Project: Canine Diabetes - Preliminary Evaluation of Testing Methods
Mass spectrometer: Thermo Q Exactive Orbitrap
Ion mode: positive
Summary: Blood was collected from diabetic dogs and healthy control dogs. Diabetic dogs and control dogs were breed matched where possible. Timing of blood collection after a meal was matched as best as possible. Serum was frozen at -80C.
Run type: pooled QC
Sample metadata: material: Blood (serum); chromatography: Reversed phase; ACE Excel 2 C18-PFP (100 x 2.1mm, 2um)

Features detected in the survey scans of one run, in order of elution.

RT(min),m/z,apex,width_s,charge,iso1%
1.88,311.5318,6.4e5,3,2,50
1.88,291.0093,2.3e5,4,-,-
1.88,282.0820,2.1e5,4,-,-
1.88,165.0391,1.8e5,3,-,-
1.88,155.5202,1.7e5,3,-,-
1.88,436.9846,1.6e5,4,-,-
1.88,310.5293,1.5e5,3,-,-
1.88,237.0096,1.5e5,4,-,-
1.88,313.0266,1.2e5,3,-,-
1.89,87.0072,6.3e5,4,-,-
1.89,226.0551,5.4e5,4,-,-
1.89,116.0244,3.7e5,4,-,-
1.89,89.0345,2.7e5,316,-,-
1.89,115.0024,1.7e5,4,-,-
1.89,126.0550,1.4e5,18,-,-
1.89,117.0179,1.1e5,1,-,-
1.89,445.0000,3.1e5,4,-,-
1.89,104.0706,2.0e5,9,-,-
1.89,218.0849,1.6e5,3,-,-
1.89,137.0089,1.4e5,2,-,-
1.89,429.9797,1.2e5,1,-,-
1.89,244.1116,7.6e5,4,-,-
1.89,429.0252,2.4e5,5,-,-
1.89,424.0106,2.3e5,5,-,-
1.89,223.0397,1.6e5,4,-,-
1.89,84.0637,1.1e5,7,-,-
1.89,213.0678,1.1e5,3,-,-
1.90,224.0758,5.4e5,4,-,-
1.90,404.5358,1.6e5,2,-,-
1.90,430.4905,1.3e5,1,-,-
1.90,393.9822,1.1e5,3,-,-
1.90,189.1227,4.2e5,3,-,-
1.90,215.5189,2.0e5,3,-,-
1.90,164.0551,1.5e5,4,-,-
1.90,143.0099,1.4e5,3,-,-
1.91,257.2469,1.9e5,57,-,-
1.91,285.2780,1.2e5,6,-,-
1.91,177.5339,1.1e5,1,-,-
1.91,189.0045,7.0e5,6,2,18
1.91,285.0179,2.2e5,4,-,-
1.91,74.0965,2.0e5,85,-,-
1.91,113.5047,1.4e5,3,-,-
1.91,105.0368,1.2e5,3,-,-
1.91,148.5226,6.3e5,8,-,-
1.91,291.9507,2.0e5,8,-,-
1.91,124.9988,1.6e5,7,-,-
1.92,131.5151,3.3e5,7,-,-
1.92,157.5280,4.2e5,7,-,-
1.92,262.9965,3.2e5,7,-,-
1.92,146.5151,1.4e5,8,-,-
1.92,334.9802,1.2e5,2,-,-
1.92,293.9989,1.1e5,4,-,-
1.92,219.9662,1.4e5,8,-,-
1.93,169.0103,1.5e5,6,-,-
1.93,242.9821,4.1e5,8,1,11
1.93,157.5221,2.5e5,8,-,-
1.93,160.0305,2.3e5,4,-,-
1.93,139.5173,1.2e5,2,-,-
1.93,123.0440,3.7e5,90,-,-
1.93,108.5363,1.1e5,16,-,-
1.94,184.0998,1.1e5,3,-,-
1.94,111.0391,1.5e5,17,-,-
1.95,121.0719,1.4e5,13,-,-
1.96,100.0327,2.7e5,16,-,-
1.98,162.9974,1.7e5,16,-,-
1.98,143.9586,1.4e5,17,-,-
2.00,164.9479,1.7e5,15,-,-
2.00,144.9609,1.4e5,15,-,-
2.00,177.9795,1.2e5,15,-,-
2.02,180.9895,1.4e5,15,-,-
2.02,151.0346,1.2e5,14,-,-
2.05,88.5248,1.2e5,15,-,-
2.06,102.0338,6.5e5,14,-,-
2.06,81.5206,5.2e5,16,-,-
2.06,116.0526,2.2e5,82,-,-
2.07,184.9851,5.7e5,16,-,-
2.07,128.0191,4.3e5,15,-,-
2.07,171.9915,3.5e5,15,-,-
2.07,150.0139,3.5e5,16,-,-
2.07,186.9805,2.4e5,15,-,-
2.07,126.9896,1.2e5,15,-,-
2.08,135.9452,2.1e5,14,-,-
2.08,186.9559,1.5e5,15,-,-
2.09,70.0126,6.3e5,17,-,-
2.09,144.9919,1.2e5,13,-,-
2.09,131.9740,1.2e5,14,-,-
2.09,101.5276,1.1e5,15,-,-
2.09,136.9530,7.8e5,15,-,-
2.09,162.0071,3.0e5,14,-,-
2.09,130.0079,2.1e5,16,-,-
2.09,200.9954,1.3e5,15,-,-
2.09,183.9883,1.2e5,15,-,-
2.09,187.9638,1.1e5,15,-,-
2.09,148.9757,8.1e5,14,-,-
2.09,130.9651,5.7e5,15,-,-
2.09,116.9661,5.5e5,15,-,-
2.09,134.9867,1.9e5,16,-,-
2.09,176.9715,1.6e5,14,-,-
2.09,166.9861,1.6e5,14,-,-
2.10,120.9807,7.6e5,15,-,-
